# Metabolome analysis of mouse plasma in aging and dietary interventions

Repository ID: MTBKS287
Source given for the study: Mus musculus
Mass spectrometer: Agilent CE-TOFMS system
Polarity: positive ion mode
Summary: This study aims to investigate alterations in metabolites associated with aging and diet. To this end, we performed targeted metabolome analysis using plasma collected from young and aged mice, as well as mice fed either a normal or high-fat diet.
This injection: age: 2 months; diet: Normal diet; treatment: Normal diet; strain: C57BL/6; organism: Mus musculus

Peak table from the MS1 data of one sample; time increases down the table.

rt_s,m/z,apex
471,138.992,4.0e3
474,182.033,2.8e3
475,108.986,1.2e4
475,125.039,8.8e3
475,487.359,4.1e3
475,123.004,3.6e3
475,53.000,3.0e3
475,736.867,1.1e4
475,804.846,9.4e3
475,940.819,9.2e3
475,82.028,9.0e3
475,532.899,8.7e3
475,872.842,7.5e3
475,95.048,6.4e3
475,861.508,5.1e3
475,115.037,4.9e3
475,929.495,4.6e3
475,884.163,4.5e3
475,952.159,4.5e3
475,997.479,4.4e3
475,295.947,4.3e3
475,816.182,4.2e3
475,96.046,3.9e3
475,635.879,3.9e3
475,601.384,3.7e3
475,771.349,3.5e3
475,703.369,3.5e3
475,975.321,3.5e3
475,669.378,3.4e3
475,839.350,3.3e3
475,907.338,3.3e3
475,941.336,3.3e3
475,929.827,3.1e3
475,737.368,2.9e3
475,975.166,2.9e3
475,884.503,2.7e3
475,805.356,2.7e3
475,907.168,2.6e3
477,101.024,4.9e3
478,385.291,3.7e3
478,531.393,3.1e3
479,644.013,1.1e4
479,69.058,6.6e3
480,310.237,6.8e3
481,66.643,2.6e3
482,66.186,7.1e3
482,66.408,3.6e3
483,425.220,1.2e4
483,65.963,5.6e3
483,540.895,3.7e3
484,225.074,2.9e3
485,608.875,4.8e3
485,66.436,3.7e3
485,676.867,2.8e3
485,64.980,2.7e3
485,338.268,3.5e3
487,385.291,3.4e3
487,487.359,4.7e3
487,66.636,3.0e3
488,66.766,2.6e3
489,634.875,1.0e4
489,267.229,6.1e3
489,253.216,4.3e3
490,297.239,5.2e3
490,429.320,3.1e3
492,65.878,7.6e3
492,457.353,4.3e3
493,311.254,1.1e4
493,66.160,9.1e3
493,443.335,6.6e3
494,341.266,5.1e3
494,281.248,4.1e3
495,369.301,7.0e3
495,413.324,5.6e3
496,355.281,9.9e3
497,158.089,6.0e3
497,325.271,8.0e3
497,97.172,3.3e3
499,66.024,7.0e3
499,93.020,2.9e3
500,426.220,3.3e3
502,93.024,3.0e3
503,85.026,1.2e4
503,117.017,4.6e3
503,245.190,2.6e3
504,117.012,3.8e3
505,68.017,4.2e3
505,64.980,3.6e3
506,153.035,3.5e3
507,65.949,8.8e3
507,122.059,3.9e3
508,153.030,4.2e3
509,93.050,2.8e3
510,267.234,4.3e3
511,66.188,1.2e4
511,67.238,2.7e3
513,134.997,9.4e3
513,153.007,8.2e3
513,162.991,6.5e3
513,219.055,5.1e3
513,84.962,4.3e3
513,111.991,2.6e3
514,153.036,6.6e3
514,66.634,4.6e3
514,151.094,4.2e3
514,413.323,4.0e3
514,66.983,3.3e3
516,65.939,9.3e3
516,66.024,8.8e3
517,66.160,1.3e4
517,68.021,4.0e3
517,107.069,3.2e3
519,117.009,3.1e3
520,66.230,8.0e3
521,166.065,1.1e4
521,119.020,7.0e3
521,66.474,5.2e3
521,147.041,3.3e3
522,137.032,1.2e4
522,203.078,1.1e4
522,165.024,7.1e3
522,163.044,4.9e3
522,162.995,4.2e3
522,104.005,3.9e3
522,102.011,3.0e3
523,179.037,9.4e3
523,66.181,1.2e4
523,67.276,2.7e3
525,66.352,6.3e3
525,93.050,3.3e3
525,116.986,5.6e3
527,66.587,4.6e3
528,66.865,3.4e3
529,65.925,9.8e3
529,425.219,7.7e3
529,66.512,5.2e3
529,68.018,3.7e3
529,67.304,2.6e3
531,267.234,2.7e3
532,297.245,2.9e3
533,66.437,5.7e3
533,97.172,5.1e3
533,66.870,3.5e3
534,93.053,3.3e3
534,83.149,2.6e3
536,68.018,4.1e3
537,67.285,2.8e3
537,66.230,8.8e3
537,162.991,5.9e3
537,66.634,4.5e3
538,153.035,6.3e3
538,267.228,2.6e3
540,66.728,4.1e3
543,64.980,2.7e3
543,116.986,4.9e3
543,297.245,2.6e3
544,66.766,3.8e3
545,152.130,3.1e3
547,65.996,9.0e3
548,182.033,2.9e3
549,107.072,3.7e3
550,68.023,4.0e3
551,65.836,1.2e4
551,67.238,3.0e3
551,297.239,2.7e3
552,66.907,3.2e3
553,66.756,4.0e3
555,66.160,1.3e4
556,153.035,6.3e3
557,162.990,5.3e3
557,116.996,6.0e3
557,135.027,3.5e3
557,84.962,2.8e3
558,182.038,2.6e3
559,68.067,2.6e3
561,129.033,5.2e3
561,66.742,3.9e3
561,66.889,3.4e3
562,107.072,3.7e3
563,316.287,3.2e3
563,97.211,3.1e3
563,67.026,3.3e3
563,182.033,3.1e3
564,162.995,3.1e3
564,297.245,2.7e3
565,66.160,1.3e4
565,66.775,3.8e3
565,66.794,3.8e3
565,66.898,3.3e3
567,66.728,4.2e3
567,64.980,2.8e3
569,68.067,2.6e3
569,153.031,6.2e3
571,116.996,5.4e3
572,69.000,5.5e3
573,66.371,6.4e3
575,64.018,3.4e3
575,183.211,2.6e3
575,65.930,9.9e3
575,66.399,6.1e3
575,93.053,3.5e3
576,83.149,2.6e3
578,182.038,2.6e3
579,66.620,4.6e3
579,97.171,3.9e3
581,117.010,2.8e3
581,68.023,4.0e3
582,55.037,1.1e4
583,66.540,5.0e3
583,66.568,4.9e3
583,67.219,3.0e3
583,297.239,2.7e3
585,62.061,7.4e3
585,116.986,4.2e3
589,385.291,2.7e3
590,66.549,4.8e3
591,68.019,4.3e3
591,68.024,4.0e3
593,66.568,5.0e3
593,107.069,3.9e3
595,67.191,3.1e3
595,66.474,5.4e3
595,66.629,4.9e3
595,116.996,4.6e3
597,65.991,8.7e3
598,66.230,8.0e3
599,162.991,4.1e3
599,93.049,3.6e3
599,64.971,2.6e3
599,66.756,4.0e3
599,267.228,2.7e3
601,68.021,4.3e3
601,164.984,2.6e3
602,117.010,2.6e3
603,425.219,6.6e3
603,68.072,2.8e3
603,297.239,2.7e3
603,93.053,3.6e3
604,125.039,2.8e3
605,67.181,3.2e3
605,107.069,4.0e3
606,66.559,5.0e3
606,151.088,3.9e3
607,87.081,2.5e3
607,67.342,2.8e3
608,107.072,3.7e3
608,67.025,3.3e3
608,175.145,3.0e3
608,152.138,2.8e3
609,77.078,4.3e3
609,66.333,6.9e3
609,93.053,3.5e3
610,66.000,8.9e3
611,55.037,1.0e4
611,162.995,4.4e3
613,66.531,5.2e3
613,66.620,4.7e3
614,66.253,7.7e3
614,425.220,6.9e3
615,67.021,3.3e3
615,66.375,6.3e3
615,162.991,5.0e3
615,297.239,2.8e3
615,87.081,2.6e3
616,182.033,3.6e3
617,153.031,6.8e3
617,93.049,3.4e3
617,66.029,9.0e3
617,164.984,2.6e3
618,425.213,6.5e3
619,66.277,7.3e3
619,66.296,7.1e3
619,66.446,5.7e3
620,65.827,1.2e4
620,66.625,4.4e3
621,66.573,4.8e3
621,93.053,3.3e3
622,71.070,1.0e4
622,57.052,4.7e3
623,141.111,4.4e3
623,66.479,5.5e3
623,297.239,2.7e3
624,297.245,2.7e3
625,66.959,3.3e3
625,135.023,2.6e3
626,425.213,6.9e3
627,55.037,1.0e4
627,153.035,5.9e3
627,83.149,3.0e3
628,66.305,7.3e3
628,66.672,4.3e3
629,66.973,3.4e3
629,66.531,5.3e3
631,87.079,2.6e3
631,66.879,3.6e3
633,129.029,4.6e3
635,130.086,2.5e3
635,66.188,1.3e4
635,93.053,3.6e3
635,66.992,3.4e3
635,84.077,2.7e3
637,66.309,6.9e3
637,68.016,3.8e3
638,66.851,3.6e3
640,116.996,5.3e3
640,162.991,4.9e3
640,66.898,3.2e3
640,64.979,3.1e3
641,153.031,5.8e3
641,151.095,4.5e3
641,67.261,2.7e3
645,297.238,2.6e3
648,66.625,4.5e3
648,107.069,3.4e3
649,487.359,3.0e3
649,116.991,6.7e3
649,162.990,5.3e3
649,135.027,3.2e3
649,84.962,3.1e3
653,385.291,2.7e3
653,65.986,9.3e3
654,66.333,6.5e3
654,153.031,6.4e3
655,66.230,8.3e3
656,66.296,7.1e3
657,66.785,3.9e3
657,88.066,9.4e3
660,93.052,3.6e3
661,66.230,8.1e3
661,66.389,6.3e3
661,413.323,3.6e3
662,66.249,7.8e3
662,152.130,3.2e3
663,65.921,9.8e3
663,68.071,2.9e3
663,66.024,8.7e3
664,182.038,2.7e3
665,116.996,6.2e3
665,153.035,5.8e3
665,162.995,3.7e3
665,135.027,3.5e3
665,66.983,3.2e3
666,66.648,4.4e3
666,182.033,2.6e3
667,97.171,7.4e3
667,67.002,3.2e3
667,83.149,2.8e3
668,68.021,4.0e3
668,107.072,3.8e3
668,66.775,3.7e3
669,65.996,9.0e3
669,487.358,2.9e3
671,65.855,1.1e4
671,385.298,2.6e3
673,66.160,1.3e4
673,67.190,3.0e3
674,153.031,6.4e3
674,66.917,3.4e3
675,114.067,1.2e4
675,93.050,4.1e3
676,107.069,3.5e3
678,55.037,1.0e4
678,65.939,9.8e3
678,66.028,9.1e3
678,66.756,4.1e3
678,67.314,2.6e3
678,67.342,2.6e3
680,297.245,2.8e3
682,66.624,4.5e3
683,123.056,5.7e3
683,385.291,2.6e3
684,93.053,3.5e3
685,425.219,7.0e3
686,153.031,6.4e3
687,162.991,4.0e3
687,64.984,2.9e3
687,67.228,2.9e3
687,116.996,5.1e3
689,93.049,3.9e3
691,66.629,4.6e3
691,97.211,2.7e3
692,170.094,9.5e3
692,66.728,3.9e3
693,153.035,5.7e3
693,66.695,4.1e3
695,66.390,6.1e3
695,64.980,2.7e3
696,153.031,5.9e3
697,97.203,2.6e3
697,68.020,4.2e3
697,107.069,3.8e3
697,67.025,3.3e3
698,66.766,3.8e3
698,66.917,3.4e3
698,93.053,3.2e3
699,66.181,1.3e4
699,55.037,1.0e4
700,66.691,4.4e3
701,67.238,3.0e3
701,191.141,5.3e3
